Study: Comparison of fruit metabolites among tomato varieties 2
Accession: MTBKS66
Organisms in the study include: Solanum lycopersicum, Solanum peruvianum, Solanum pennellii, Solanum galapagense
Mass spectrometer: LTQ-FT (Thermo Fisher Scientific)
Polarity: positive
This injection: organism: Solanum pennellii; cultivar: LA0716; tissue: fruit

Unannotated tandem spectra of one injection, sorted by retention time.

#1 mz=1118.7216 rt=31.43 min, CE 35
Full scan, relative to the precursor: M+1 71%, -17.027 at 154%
671.5024 = 33.84;
705.4939 = 12.07;
776.7334 = 25.71;
938.3311 = 86.77;
944.6152 = 68.90;
956.4174 = 100.00;
971.0374 = 74.95;
1029.5320 = 26.76;
1032.6586 = 15.34;
1064.7097 = 27.66;
1072.1707 = 18.47;
1088.7643 = 6.38;
1104.3226 = 17.58

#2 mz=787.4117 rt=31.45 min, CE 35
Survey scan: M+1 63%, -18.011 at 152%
372.2555 = 35.50;
401.1794 = 23.86;
473.2836 = 31.69;
491.3289 = 56.15;
532.5005 = 48.71;
567.2454 = 28.25;
575.1461 = 62.74;
581.6476 = 100.00;
680.3187 = 39.48;
689.4538 = 57.03;
697.1460 = 44.70;
706.5397 = 22.88;
755.4560 = 47.34;
769.2693 = 94.29

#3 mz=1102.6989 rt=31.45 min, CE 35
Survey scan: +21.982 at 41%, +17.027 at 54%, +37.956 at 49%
339.2067 = 8.70;
485.2676 = 11.13;
486.3004 = 24.04;
608.4451 = 8.26;
647.2559 = 18.55;
648.2744 = 30.27;
665.2585 = 71.78;
666.3773 = 100.00;
892.4525 = 14.62;
893.4742 = 9.34;
971.4736 = 7.73;
1044.4634 = 35.52;
1074.5148 = 11.57;
1084.5558 = 51.51

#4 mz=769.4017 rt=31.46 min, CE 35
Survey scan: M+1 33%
267.2389 = 17.97;
353.1103 = 14.43;
413.1318 = 9.83;
445.3806 = 9.33;
463.0292 = 8.72;
571.2513 = 8.55;
589.3616 = 10.97;
607.4433 = 16.20;
625.3863 = 7.51;
694.8892 = 8.44;
697.0251 = 7.75;
715.2208 = 7.61;
733.2803 = 19.80;
751.1098 = 100.00

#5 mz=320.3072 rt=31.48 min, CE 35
267.3278 = 2.82;
284.2662 = 44.36;
300.3331 = 7.94;
302.3077 = 100.00

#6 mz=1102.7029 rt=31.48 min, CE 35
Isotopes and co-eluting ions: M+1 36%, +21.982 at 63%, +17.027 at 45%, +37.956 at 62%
485.2903 = 11.74;
486.3012 = 27.98;
607.2903 = 8.54;
608.2979 = 11.63;
632.3364 = 6.52;
647.4556 = 26.46;
648.3174 = 25.07;
665.2511 = 71.53;
666.3367 = 100.00;
891.5400 = 6.70;
892.5289 = 12.79;
971.4647 = 6.42;
1044.3679 = 21.94;
1084.6105 = 46.29

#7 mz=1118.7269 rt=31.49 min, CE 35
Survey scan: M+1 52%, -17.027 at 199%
705.2225 = 29.49;
776.8544 = 70.65;
794.0443 = 8.73;
811.6158 = 39.94;
831.1899 = 100.00;
907.2964 = 16.39;
938.5536 = 30.00;
956.5680 = 34.67;
1028.3461 = 48.07;
1037.8066 = 76.56;
1063.2812 = 10.97;
1089.8511 = 55.42;
1100.1233 = 69.53

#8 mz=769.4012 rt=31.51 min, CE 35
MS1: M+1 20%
267.2720 = 11.35;
327.2625 = 11.71;
463.2089 = 15.94;
479.3956 = 12.16;
491.5355 = 10.61;
517.7932 = 14.15;
571.4362 = 19.60;
605.2033 = 11.91;
607.2720 = 59.33;
633.2949 = 11.89;
657.3734 = 15.82;
694.8535 = 28.52;
733.4048 = 9.62;
751.3760 = 100.00

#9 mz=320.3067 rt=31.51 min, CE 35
267.2458 = 4.06;
282.3093 = 8.68;
284.3161 = 40.80;
300.2693 = 8.89;
302.2775 = 100.00

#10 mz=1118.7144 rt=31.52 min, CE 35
608.3778 = 39.38;
624.4671 = 38.89;
719.2613 = 50.34;
793.2436 = 24.30;
794.4486 = 31.32;
802.3314 = 39.97;
938.6132 = 54.15;
943.6941 = 26.49;
944.3091 = 41.24;
956.3663 = 46.07;
1056.2916 = 37.18;
1100.3809 = 100.00

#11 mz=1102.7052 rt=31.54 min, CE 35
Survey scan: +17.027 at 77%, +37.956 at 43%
339.1788 = 5.61;
485.2916 = 17.70;
486.2723 = 22.61;
607.1791 = 8.45;
608.3977 = 10.44;
647.3160 = 20.46;
648.2870 = 22.14;
665.2063 = 67.77;
666.3231 = 100.00;
892.3342 = 16.10;
893.2040 = 10.35;
971.5093 = 8.64;
1044.3876 = 21.86;
1084.4998 = 38.75

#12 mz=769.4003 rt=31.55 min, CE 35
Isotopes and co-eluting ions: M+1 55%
433.2017 = 12.59;
514.4376 = 8.34;
529.3589 = 11.63;
571.4252 = 10.27;
589.3708 = 28.32;
603.5446 = 8.13;
607.1534 = 100.00;
625.3537 = 8.66;
628.6213 = 15.77;
637.5900 = 10.03;
644.2194 = 8.62;
733.6928 = 12.26;
751.0693 = 43.80;
751.6705 = 24.63

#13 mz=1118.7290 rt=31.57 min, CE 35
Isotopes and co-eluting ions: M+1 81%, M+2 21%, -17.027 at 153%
339.3549 = 91.65;
696.3620 = 37.82;
705.8492 = 42.82;
776.7084 = 90.72;
956.3430 = 100.00;
1004.3992 = 47.39

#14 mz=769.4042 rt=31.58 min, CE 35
285.2298 = 9.42;
299.3727 = 9.39;
394.2999 = 9.52;
413.1281 = 16.44;
439.3741 = 9.42;
474.9808 = 9.70;
516.6531 = 9.11;
567.2496 = 8.70;
607.2109 = 100.00;
638.2729 = 10.75;
656.0108 = 14.69;
701.3120 = 18.75;
732.9339 = 13.50;
751.0020 = 43.87

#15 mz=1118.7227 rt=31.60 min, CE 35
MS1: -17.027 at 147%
484.3344 = 8.53;
756.4697 = 10.36;
794.0764 = 29.91;
861.3781 = 11.67;
955.8523 = 100.00;
987.7289 = 8.47;
1005.4519 = 27.78;
1028.2981 = 40.41;
1100.5496 = 34.28

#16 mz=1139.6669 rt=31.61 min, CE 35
1010.5051 = 4.05;
1053.6255 = 2.79;
1081.5505 = 100.00;
1082.5026 = 3.91;
1111.6772 = 2.82;
1121.5569 = 39.45

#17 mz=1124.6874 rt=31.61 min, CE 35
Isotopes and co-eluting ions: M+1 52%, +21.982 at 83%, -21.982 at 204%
864.5067 = 2.04;
994.6013 = 2.86;
995.5613 = 7.32;
1038.7450 = 3.61;
1065.6357 = 28.71;
1066.6428 = 100.00;
1067.6486 = 3.13;
1096.6146 = 2.71;
1105.9385 = 8.67;
1106.6760 = 23.23

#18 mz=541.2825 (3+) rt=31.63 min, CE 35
491.3657 = 11.60;
497.8034 = 2.74;
509.7106 = 8.94;
525.8444 = 2.78;
679.9783 = 4.33;
736.5217 = 100.00;
737.4573 = 2.22

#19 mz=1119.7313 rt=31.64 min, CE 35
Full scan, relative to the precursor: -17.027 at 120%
607.2079 = 65.38;
859.1423 = 60.79;
954.6216 = 87.89;
1091.6771 = 37.38;
1100.7531 = 82.13;
1101.6650 = 100.00

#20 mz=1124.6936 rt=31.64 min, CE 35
864.5315 = 2.10;
995.5745 = 6.60;
1038.7650 = 3.08;
1065.6542 = 11.69;
1066.5659 = 100.00;
1067.6605 = 4.67;
1096.4799 = 4.27;
1106.5593 = 25.73

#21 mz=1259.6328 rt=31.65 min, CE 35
659.8879 = 3.99;
660.5463 = 10.03;
686.5116 = 5.20;
788.4399 = 2.51;
806.2272 = 55.62;
914.3342 = 3.12;
917.5414 = 3.74;
935.2871 = 61.87;
968.3676 = 35.30;
1010.1693 = 2.72;
1043.3721 = 3.88;
1097.3176 = 100.00;
1130.3616 = 28.78;
1187.2241 = 2.21

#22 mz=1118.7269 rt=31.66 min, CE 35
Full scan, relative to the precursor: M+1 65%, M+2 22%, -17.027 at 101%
601.1741 = 82.08;
631.1896 = 50.88;
645.3545 = 97.51;
670.2815 = 51.66;
747.6670 = 96.19;
794.2672 = 48.97;
908.9033 = 19.80;
987.6600 = 100.00

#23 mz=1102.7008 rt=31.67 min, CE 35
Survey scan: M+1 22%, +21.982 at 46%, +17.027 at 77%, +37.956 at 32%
485.2223 = 19.97;
486.2469 = 18.09;
607.4440 = 12.13;
608.3771 = 11.31;
647.2224 = 23.17;
648.2435 = 30.54;
665.3737 = 91.89;
666.2585 = 100.00;
892.4037 = 14.03;
893.2882 = 13.48;
989.3649 = 10.02;
1044.3186 = 29.61;
1074.3562 = 10.94;
1084.6326 = 40.06

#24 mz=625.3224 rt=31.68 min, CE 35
195.0319 = 3.70;
349.1716 = 2.25;
363.2840 = 2.35;
381.2664 = 8.20;
395.2992 = 13.04;
413.2036 = 69.68;
415.3457 = 7.51;
448.1972 = 2.73;
463.3909 = 2.56;
481.3287 = 2.48;
593.3557 = 11.29;
607.3061 = 100.00;
608.4405 = 9.23

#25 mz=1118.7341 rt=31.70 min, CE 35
472.1547 = 14.55;
808.4380 = 26.90;
944.6904 = 100.00

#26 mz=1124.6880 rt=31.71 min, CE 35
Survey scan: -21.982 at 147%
864.4746 = 3.19;
994.6501 = 3.61;
995.5765 = 6.35;
1038.6896 = 3.50;
1065.7410 = 47.41;
1066.6235 = 100.00;
1067.5378 = 4.26;
1096.7207 = 3.81;
1105.6165 = 8.44;
1106.6428 = 28.44

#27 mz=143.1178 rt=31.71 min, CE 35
71.0976 = 3.85;
97.1167 = 6.70;
102.0408 = 19.54;
107.1439 = 4.30;
122.0818 = 2.82;
125.0039 = 100.00

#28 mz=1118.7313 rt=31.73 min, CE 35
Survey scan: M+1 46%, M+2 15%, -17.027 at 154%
667.7296 = 43.97;
668.6284 = 100.00;
795.5259 = 78.08;
1072.3540 = 44.58

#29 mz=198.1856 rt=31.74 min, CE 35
69.0851 = 61.47;
71.0566 = 14.04;
81.0235 = 100.00;
93.1249 = 74.61;
95.0639 = 77.49;
100.1247 = 59.86;
107.1262 = 98.14;
109.1502 = 20.31;
114.1257 = 42.19;
121.1160 = 75.98;
135.1365 = 16.11;
142.1457 = 18.40;
163.1399 = 22.89;
180.1222 = 31.08

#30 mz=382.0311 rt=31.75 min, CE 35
313.9356 = 100.00

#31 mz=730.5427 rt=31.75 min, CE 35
450.4296 = 23.80;
469.9912 = 26.76;
502.1827 = 57.67;
551.3181 = 31.20;
568.2100 = 30.00;
570.6867 = 30.10;
589.4328 = 100.00;
626.4803 = 40.55;
649.3151 = 39.28;
663.1484 = 44.26;
668.2896 = 20.29;
684.2197 = 30.69;
712.1027 = 53.37;
712.9545 = 46.07

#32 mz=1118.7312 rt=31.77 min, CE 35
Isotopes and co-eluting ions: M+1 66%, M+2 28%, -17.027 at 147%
341.1928 = 70.70;
667.7350 = 25.83;
789.1234 = 55.86;
862.6711 = 18.85;
1091.4099 = 59.52;
1100.2573 = 100.00

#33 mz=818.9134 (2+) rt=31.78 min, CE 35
665.7057 = 11.49;
666.5535 = 13.34;
680.0294 = 59.91;
722.6809 = 13.82;
736.5352 = 72.51;
778.0227 = 42.97;
786.6279 = 100.00;
787.4916 = 15.27;
800.7700 = 11.88;
801.5166 = 15.49;
1065.4534 = 14.93;
1164.5271 = 35.35;
1165.6125 = 17.69;
1221.5161 = 12.12

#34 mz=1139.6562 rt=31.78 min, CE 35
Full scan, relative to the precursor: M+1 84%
1010.5669 = 3.88;
1053.6024 = 2.47;
1081.5331 = 100.00;
1082.4120 = 3.60;
1121.5480 = 34.35

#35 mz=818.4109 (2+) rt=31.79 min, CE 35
666.0149 = 15.87;
679.8080 = 39.04;
680.4183 = 13.76;
722.5532 = 10.64;
736.3667 = 56.40;
737.0192 = 16.11;
744.1646 = 9.88;
777.9927 = 58.89;
786.6064 = 100.00;
800.9755 = 18.18;
1065.3678 = 17.58;
1164.5193 = 37.33;
1165.5725 = 16.87;
1221.4556 = 16.47

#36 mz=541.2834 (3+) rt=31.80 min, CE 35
491.3831 = 12.15;
497.6672 = 2.13;
509.6780 = 8.65;
525.7763 = 5.56;
582.9080 = 2.57;
626.3182 = 2.17;
680.0567 = 4.08;
736.5195 = 100.00;
737.3951 = 2.94

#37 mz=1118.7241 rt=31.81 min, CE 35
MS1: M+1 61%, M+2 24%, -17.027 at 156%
536.3534 = 11.63;
791.5504 = 29.35;
793.5369 = 62.16;
883.0941 = 100.00;
971.5453 = 39.67;
989.2343 = 39.26;
1002.9729 = 12.60;
1018.2812 = 27.34;
1074.2985 = 28.10;
1086.2795 = 30.54;
1100.5471 = 16.22

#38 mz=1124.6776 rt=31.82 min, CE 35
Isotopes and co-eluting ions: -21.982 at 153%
864.4839 = 2.47;
994.4810 = 2.34;
995.6411 = 7.24;
1038.5818 = 3.76;
1062.5533 = 2.41;
1065.7671 = 35.06;
1066.6499 = 100.00;
1067.7126 = 3.64;
1096.6548 = 4.63;
1105.7620 = 7.17;
1106.6633 = 24.72

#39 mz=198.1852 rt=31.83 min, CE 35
67.0842 = 13.57;
79.0685 = 24.35;
81.0542 = 40.26;
83.0846 = 87.40;
97.0815 = 100.00;
100.0953 = 24.72;
105.0937 = 6.43;
109.1041 = 12.79;
135.1764 = 18.62;
137.0578 = 4.93;
142.1052 = 6.42;
163.1742 = 21.29;
180.1218 = 20.06;
181.2160 = 10.51

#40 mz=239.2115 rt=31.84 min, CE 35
89.0756 = 33.15;
109.0936 = 7.38;
130.9645 = 12.10;
154.0911 = 16.91;
163.1816 = 49.80;
169.1186 = 9.69;
193.1842 = 6.05;
195.1294 = 7.41;
198.2432 = 8.80;
203.0983 = 17.55;
207.2176 = 15.59;
208.2106 = 47.97;
211.2316 = 66.99;
221.2456 = 100.00

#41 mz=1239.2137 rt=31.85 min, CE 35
822.0870 = 34.77;
881.9935 = 35.55;
898.9629 = 8.13;
974.9648 = 9.72;
1081.8912 = 10.14;
1082.6880 = 12.16;
1108.3376 = 100.00

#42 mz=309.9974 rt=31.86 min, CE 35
175.0762 = 3.51;
177.0279 = 5.65;
201.9891 = 9.72;
204.0400 = 16.10;
208.1257 = 4.82;
209.0825 = 6.98;
210.1006 = 3.19;
240.0055 = 4.48;
244.0587 = 27.56;
245.1345 = 5.28;
246.0681 = 56.64;
247.1420 = 9.66;
267.9172 = 36.52;
282.0267 = 100.00

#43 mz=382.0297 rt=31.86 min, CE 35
313.9828 = 100.00

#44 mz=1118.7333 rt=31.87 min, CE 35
609.1536 = 18.43;
610.4966 = 50.00;
675.2087 = 54.25;
775.4156 = 42.87;
799.1356 = 95.80;
986.5334 = 100.00;
1002.2388 = 21.57;
1030.4480 = 9.53

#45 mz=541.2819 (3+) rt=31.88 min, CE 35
482.1705 = 2.20;
491.3229 = 14.26;
497.8776 = 3.75;
509.7327 = 9.24;
525.6793 = 6.81;
680.0887 = 4.48;
736.5385 = 100.00

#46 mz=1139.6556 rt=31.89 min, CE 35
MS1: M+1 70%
1010.5371 = 4.03;
1053.5493 = 4.16;
1081.5576 = 100.00;
1082.5806 = 2.04;
1111.6204 = 3.08;
1121.5518 = 40.89

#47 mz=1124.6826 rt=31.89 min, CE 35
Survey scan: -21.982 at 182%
995.5634 = 6.72;
1038.6937 = 3.83;
1065.6747 = 11.72;
1066.5597 = 100.00;
1067.5967 = 2.80;
1096.6212 = 3.65;
1106.6285 = 22.18

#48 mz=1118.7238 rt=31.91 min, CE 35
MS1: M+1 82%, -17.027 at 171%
479.3284 = 17.02;
484.3770 = 10.40;
751.5823 = 56.49;
818.6938 = 32.13;
884.5063 = 19.35;
899.9174 = 100.00;
956.1622 = 8.22;
1100.5620 = 9.91

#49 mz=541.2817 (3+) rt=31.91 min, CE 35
491.3493 = 14.22;
497.6371 = 2.33;
509.6968 = 6.78;
525.6461 = 5.99;
582.8581 = 2.77;
679.7852 = 2.75;
680.4450 = 2.66;
736.5287 = 100.00;
737.4130 = 2.97

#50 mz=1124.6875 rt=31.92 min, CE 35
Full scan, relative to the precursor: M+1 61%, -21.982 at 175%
994.6598 = 2.14;
995.5992 = 7.01;
1038.5939 = 3.59;
1065.8459 = 21.25;
1066.6461 = 100.00;
1067.6489 = 3.21;
1096.6781 = 4.12;
1105.8984 = 3.51;
1106.6682 = 24.93

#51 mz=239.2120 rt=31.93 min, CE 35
133.0655 = 69.48;
157.1312 = 22.16;
183.0039 = 19.71;
185.1032 = 14.22;
193.1030 = 26.86;
197.1719 = 48.36;
201.0745 = 23.16;
203.0213 = 36.67;
205.2168 = 11.69;
208.0454 = 73.97;
212.2242 = 17.40;
217.9622 = 18.16;
220.8968 = 100.00;
226.7621 = 29.79

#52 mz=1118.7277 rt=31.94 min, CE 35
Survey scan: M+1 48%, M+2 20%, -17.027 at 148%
339.0913 = 19.98;
380.4118 = 19.51;
485.0126 = 18.81;
632.4619 = 31.62;
850.5621 = 47.14;
914.3553 = 69.68;
936.2314 = 48.58;
956.8713 = 34.01;
999.8245 = 100.00;
1027.0393 = 52.00;
1058.4275 = 86.91;
1082.6464 = 13.68;
1100.6617 = 69.82

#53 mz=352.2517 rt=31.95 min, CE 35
166.0759 = 31.03;
184.0492 = 100.00;
214.2648 = 14.36

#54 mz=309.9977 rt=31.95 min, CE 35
174.9472 = 3.16;
176.8940 = 5.82;
202.0245 = 9.26;
204.0997 = 17.76;
208.0856 = 4.32;
209.1174 = 5.91;
224.9387 = 2.54;
240.1049 = 3.13;
244.0240 = 31.30;
245.2253 = 6.59;
246.0290 = 51.12;
247.0970 = 6.75;
267.9922 = 41.48;
282.0006 = 100.00

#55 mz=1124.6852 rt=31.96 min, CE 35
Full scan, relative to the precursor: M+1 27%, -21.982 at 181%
995.5817 = 8.23;
1038.5927 = 4.88;
1066.0184 = 46.02;
1066.6418 = 100.00;
1067.6929 = 3.35;
1096.6934 = 4.53;
1105.8616 = 4.52;
1106.6212 = 29.88

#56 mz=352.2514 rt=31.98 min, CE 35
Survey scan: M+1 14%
166.0867 = 31.05;
184.0414 = 100.00

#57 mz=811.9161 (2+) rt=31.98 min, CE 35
666.2401 = 5.39;
667.0770 = 6.50;
680.1630 = 24.01;
680.8585 = 40.14;
681.5783 = 10.01;
723.2125 = 13.57;
736.6334 = 23.25;
737.4818 = 100.00;
789.0174 = 22.60;
794.1171 = 10.25;
1165.5238 = 9.48;
1166.5299 = 10.91;
1222.5397 = 5.42;
1223.4351 = 6.17

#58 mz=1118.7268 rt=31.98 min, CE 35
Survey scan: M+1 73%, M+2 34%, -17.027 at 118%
339.2806 = 19.17;
666.3251 = 10.10;
705.2051 = 13.12;
761.3807 = 16.15;
794.6095 = 44.38;
825.8563 = 8.12;
851.4633 = 81.15;
856.2089 = 41.67;
956.5676 = 7.20;
984.1895 = 17.18;
1043.1128 = 43.65;
1079.6265 = 100.00

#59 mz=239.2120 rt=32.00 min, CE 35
88.8764 = 25.66;
133.1486 = 56.79;
163.2067 = 20.20;
168.0504 = 24.60;
181.1085 = 15.81;
193.0679 = 23.97;
198.1337 = 16.88;
203.0540 = 39.23;
204.0582 = 17.07;
207.1829 = 18.70;
208.1327 = 79.39;
212.2400 = 18.35;
221.0523 = 100.00;
230.1883 = 18.48

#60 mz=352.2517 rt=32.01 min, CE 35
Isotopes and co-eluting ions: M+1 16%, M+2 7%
166.0457 = 29.27;
184.0827 = 100.00;
214.2271 = 10.72

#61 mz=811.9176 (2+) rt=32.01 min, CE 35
666.2991 = 8.59;
667.0246 = 7.09;
680.6054 = 51.07;
681.3762 = 7.69;
722.8232 = 5.22;
723.6647 = 9.50;
728.1033 = 4.72;
737.1004 = 100.00;
737.9945 = 28.25;
788.9698 = 22.36;
794.1517 = 12.12;
1164.5197 = 4.62;
1165.5391 = 9.25;
1166.5459 = 13.79

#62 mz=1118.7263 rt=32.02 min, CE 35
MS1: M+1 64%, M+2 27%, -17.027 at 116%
646.5234 = 48.12;
728.3254 = 9.62;
746.3619 = 20.59;
892.5322 = 14.48;
956.6447 = 95.17;
1088.7639 = 100.00;
1100.3000 = 88.72

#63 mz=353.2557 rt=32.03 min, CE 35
166.0493 = 30.98;
167.1531 = 11.06;
184.0694 = 100.00;
185.0713 = 44.85;
307.9830 = 2.52;
335.3198 = 3.78

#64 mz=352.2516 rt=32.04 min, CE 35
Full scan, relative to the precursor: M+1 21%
166.0748 = 34.45;
184.0423 = 100.00;
214.2436 = 11.55

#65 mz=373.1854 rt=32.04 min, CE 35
109.0784 = 7.26;
127.1408 = 25.42;
131.1034 = 6.61;
197.0173 = 52.44;
214.9859 = 4.66;
266.8824 = 14.48;
271.2278 = 2.22;
285.1346 = 100.00;
355.3092 = 2.99;
364.3792 = 2.15

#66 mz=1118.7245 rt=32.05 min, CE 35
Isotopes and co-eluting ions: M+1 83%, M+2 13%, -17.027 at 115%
775.5317 = 26.68;
809.2906 = 30.44;
925.7898 = 82.28;
989.5671 = 26.07;
1031.3872 = 95.36;
1058.5292 = 46.39;
1074.5588 = 100.00

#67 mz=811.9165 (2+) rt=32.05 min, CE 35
666.9626 = 7.57;
680.1846 = 18.64;
680.9169 = 36.62;
722.8267 = 5.70;
723.5738 = 7.15;
728.5013 = 5.22;
737.1840 = 100.00;
738.0419 = 15.78;
788.8513 = 17.31;
794.1645 = 8.43;
1067.5510 = 4.57;
1165.6279 = 10.79;
1166.5280 = 11.48;
1223.5677 = 6.07

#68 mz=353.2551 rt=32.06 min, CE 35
166.0786 = 30.62;
167.0712 = 11.74;
184.0245 = 100.00;
185.0658 = 44.97;
307.9348 = 2.85;
335.2553 = 2.62

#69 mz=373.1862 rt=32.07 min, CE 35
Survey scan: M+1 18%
109.1054 = 12.27;
127.1179 = 29.37;
196.9585 = 63.48;
215.1170 = 9.02;
267.0166 = 20.79;
282.7209 = 2.29;
285.1252 = 100.00;
355.0520 = 5.74

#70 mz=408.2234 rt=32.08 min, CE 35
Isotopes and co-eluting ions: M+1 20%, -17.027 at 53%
217.2063 = 12.19;
275.3091 = 6.49;
308.1633 = 5.90;
311.3161 = 14.56;
350.8049 = 15.94;
362.1222 = 21.13;
367.0550 = 32.03;
373.3877 = 13.85;
374.3098 = 12.70;
389.0893 = 7.40;
390.4817 = 100.00;
393.1733 = 11.72;
398.6748 = 14.79;
399.3448 = 10.65

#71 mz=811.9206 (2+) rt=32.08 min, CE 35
666.0240 = 6.10;
666.6861 = 8.84;
680.5941 = 50.59;
681.2991 = 11.59;
723.4992 = 10.49;
728.4305 = 5.56;
737.1089 = 100.00;
737.8669 = 19.80;
788.9557 = 29.47;
794.1299 = 17.04;
1164.5605 = 5.89;
1165.6050 = 11.45;
1166.5591 = 13.49;
1223.4579 = 7.82

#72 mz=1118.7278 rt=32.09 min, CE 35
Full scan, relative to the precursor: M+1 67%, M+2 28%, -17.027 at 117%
525.6349 = 100.00;
702.3129 = 44.97;
788.4009 = 33.84;
797.5471 = 67.04;
841.6051 = 44.41;
938.6035 = 73.05;
1100.2854 = 64.84

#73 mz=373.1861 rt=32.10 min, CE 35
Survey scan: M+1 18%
109.1124 = 5.67;
127.1121 = 27.76;
131.1604 = 8.01;
197.0620 = 56.59;
215.0518 = 2.69;
267.0211 = 15.70;
285.0558 = 100.00

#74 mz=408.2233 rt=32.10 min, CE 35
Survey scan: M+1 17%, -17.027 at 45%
212.2402 = 9.07;
242.0580 = 4.96;
281.8465 = 5.53;
296.2100 = 5.93;
328.3974 = 4.43;
349.3762 = 6.49;
365.1051 = 8.66;
367.3306 = 15.12;
372.2087 = 5.57;
373.2495 = 10.51;
380.3060 = 7.14;
382.7141 = 5.16;
390.3925 = 100.00;
391.6654 = 14.11

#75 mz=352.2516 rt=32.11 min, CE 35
166.1628 = 27.20;
184.0588 = 100.00

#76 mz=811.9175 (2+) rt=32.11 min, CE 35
666.1464 = 4.98;
667.0294 = 8.34;
680.1288 = 18.40;
680.9319 = 40.43;
723.4066 = 12.02;
737.1636 = 100.00;
737.9599 = 19.98;
788.9489 = 23.40;
793.7831 = 5.55;
794.7407 = 8.01;
1066.4862 = 5.39;
1067.5122 = 6.41;
1165.6819 = 9.48;
1166.5608 = 9.98

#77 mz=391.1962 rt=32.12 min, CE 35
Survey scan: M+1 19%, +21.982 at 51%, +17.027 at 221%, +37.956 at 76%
149.0202 = 65.09;
167.1121 = 14.00;
184.0785 = 4.73;
215.2068 = 5.93;
258.2044 = 4.66;
278.9305 = 18.99;
303.2451 = 9.69;
309.0908 = 8.18;
323.0238 = 4.06;
346.7918 = 100.00;
359.0917 = 7.42;
363.2237 = 5.46;
366.8319 = 4.10;
373.1552 = 9.41

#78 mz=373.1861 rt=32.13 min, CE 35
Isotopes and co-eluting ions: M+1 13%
109.0241 = 6.16;
127.1100 = 28.08;
131.0626 = 8.12;
196.9794 = 67.43;
215.1601 = 4.31;
266.3080 = 2.18;
267.0071 = 14.62;
285.0596 = 100.00

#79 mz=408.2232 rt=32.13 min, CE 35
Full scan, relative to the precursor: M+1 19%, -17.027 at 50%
237.2555 = 3.49;
311.0945 = 8.72;
339.2959 = 8.73;
350.8612 = 4.40;
353.8113 = 6.06;
357.4140 = 8.80;
362.1891 = 7.83;
367.1663 = 13.46;
372.7409 = 13.27;
375.0689 = 10.10;
377.9795 = 3.05;
390.4209 = 100.00;
393.9720 = 10.66;
398.7749 = 12.19

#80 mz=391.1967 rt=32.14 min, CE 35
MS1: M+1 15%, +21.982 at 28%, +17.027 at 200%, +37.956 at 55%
149.1231 = 100.00;
167.1476 = 15.39;
260.8079 = 8.66;
275.9805 = 6.78;
278.9271 = 14.79;
309.1919 = 7.31;
342.0528 = 10.39;
346.7604 = 81.40;
347.3800 = 24.48;
348.0726 = 6.49;
361.1482 = 10.19;
363.3176 = 10.66;
373.2778 = 14.45;
382.2828 = 11.72

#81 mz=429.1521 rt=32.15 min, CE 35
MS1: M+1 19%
177.0084 = 58.15;
229.0637 = 37.23;
240.1636 = 45.00;
297.1257 = 45.95;
309.2260 = 66.46;
316.2513 = 100.00;
317.2420 = 37.55;
322.3698 = 47.85;
330.3381 = 50.73;
355.4006 = 59.23;
358.0319 = 30.93;
401.1889 = 56.59;
406.9080 = 38.33;
411.3412 = 90.04

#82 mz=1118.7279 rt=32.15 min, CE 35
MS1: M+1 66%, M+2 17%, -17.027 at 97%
428.1686 = 30.79;
610.2073 = 50.24;
660.1553 = 35.21;
665.4460 = 100.00;
827.8519 = 59.38;
845.2164 = 43.41;
869.2888 = 59.47;
905.4708 = 68.90;
921.4446 = 41.04;
956.4912 = 76.95;
959.2949 = 46.09;
985.1510 = 59.33;
1060.6287 = 37.21;
1082.3015 = 56.45

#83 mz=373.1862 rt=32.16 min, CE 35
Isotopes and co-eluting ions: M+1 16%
109.0315 = 6.41;
127.0590 = 31.86;
131.1205 = 9.66;
197.1055 = 68.90;
215.1142 = 3.96;
266.9382 = 20.24;
285.0972 = 100.00

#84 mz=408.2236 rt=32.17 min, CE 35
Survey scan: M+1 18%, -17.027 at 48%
212.1691 = 4.06;
238.2384 = 24.95;
261.1271 = 6.31;
308.3192 = 7.81;
312.3427 = 7.71;
333.2749 = 16.14;
337.3489 = 6.54;
339.3961 = 5.83;
362.3127 = 6.92;
366.1649 = 11.53;
372.7961 = 32.84;
390.3021 = 100.00;
391.2403 = 15.97;
394.3350 = 22.18

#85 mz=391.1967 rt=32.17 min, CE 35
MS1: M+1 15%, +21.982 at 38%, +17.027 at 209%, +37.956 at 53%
149.0793 = 100.00;
167.0344 = 19.67;
179.0302 = 5.08;
260.8145 = 5.21;
279.2296 = 6.85;
307.3573 = 5.27;
308.1967 = 5.03;
309.1710 = 9.47;
321.1800 = 5.73;
333.1681 = 5.66;
342.1545 = 12.84;
346.9273 = 23.63;
373.1892 = 26.34;
382.0420 = 13.53

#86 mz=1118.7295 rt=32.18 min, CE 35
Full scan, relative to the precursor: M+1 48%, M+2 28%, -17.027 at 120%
381.1031 = 16.92;
412.4451 = 9.70;
792.8307 = 20.81;
953.8137 = 100.00;
956.1091 = 73.49;
987.0188 = 15.66;
1051.6738 = 42.07

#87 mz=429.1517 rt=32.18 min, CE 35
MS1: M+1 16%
164.9727 = 34.55;
177.0383 = 27.71;
274.2461 = 29.47;
316.1181 = 45.26;
319.2583 = 47.56;
341.2993 = 89.79;
349.3347 = 43.09;
369.3922 = 56.49;
371.1852 = 26.64;
383.3688 = 100.00;
410.2899 = 70.36;
411.3343 = 87.55;
412.4701 = 34.13;
419.4319 = 31.42

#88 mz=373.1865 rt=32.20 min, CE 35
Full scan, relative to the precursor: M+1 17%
127.0293 = 27.15;
131.0985 = 7.32;
197.0519 = 48.97;
214.9560 = 3.00;
266.9332 = 16.53;
285.0775 = 100.00

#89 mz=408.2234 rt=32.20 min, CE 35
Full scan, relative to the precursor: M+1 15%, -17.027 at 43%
246.0828 = 17.07;
265.0995 = 4.94;
309.2559 = 7.91;
350.0117 = 7.50;
351.1631 = 18.93;
367.2227 = 7.32;
372.7413 = 10.61;
384.8396 = 5.12;
389.3003 = 8.83;
390.3673 = 100.00;
392.0595 = 15.78;
393.7126 = 30.57;
394.3136 = 26.71;
398.4471 = 9.42

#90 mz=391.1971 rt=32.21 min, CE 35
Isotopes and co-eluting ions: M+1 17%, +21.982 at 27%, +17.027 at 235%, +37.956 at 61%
149.1351 = 100.00;
166.9920 = 27.59;
279.0157 = 26.22;
307.9945 = 6.98;
309.2628 = 4.26;
310.2353 = 5.51;
323.1262 = 6.16;
331.9925 = 4.96;
342.2229 = 4.01;
344.9918 = 4.22;
346.7288 = 8.83;
347.6826 = 5.93;
373.1847 = 11.57;
376.1768 = 7.37

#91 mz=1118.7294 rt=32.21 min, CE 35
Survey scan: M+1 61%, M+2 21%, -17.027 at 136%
364.1330 = 16.63;
486.2149 = 34.13;
682.0119 = 51.76;
705.3227 = 44.80;
766.4219 = 26.49;
786.1875 = 18.59;
793.5338 = 19.32;
794.2162 = 100.00;
938.2334 = 16.13;
956.1691 = 75.20;
986.7961 = 66.11;
1058.3584 = 20.72;
1069.9471 = 32.91;
1074.6343 = 20.61
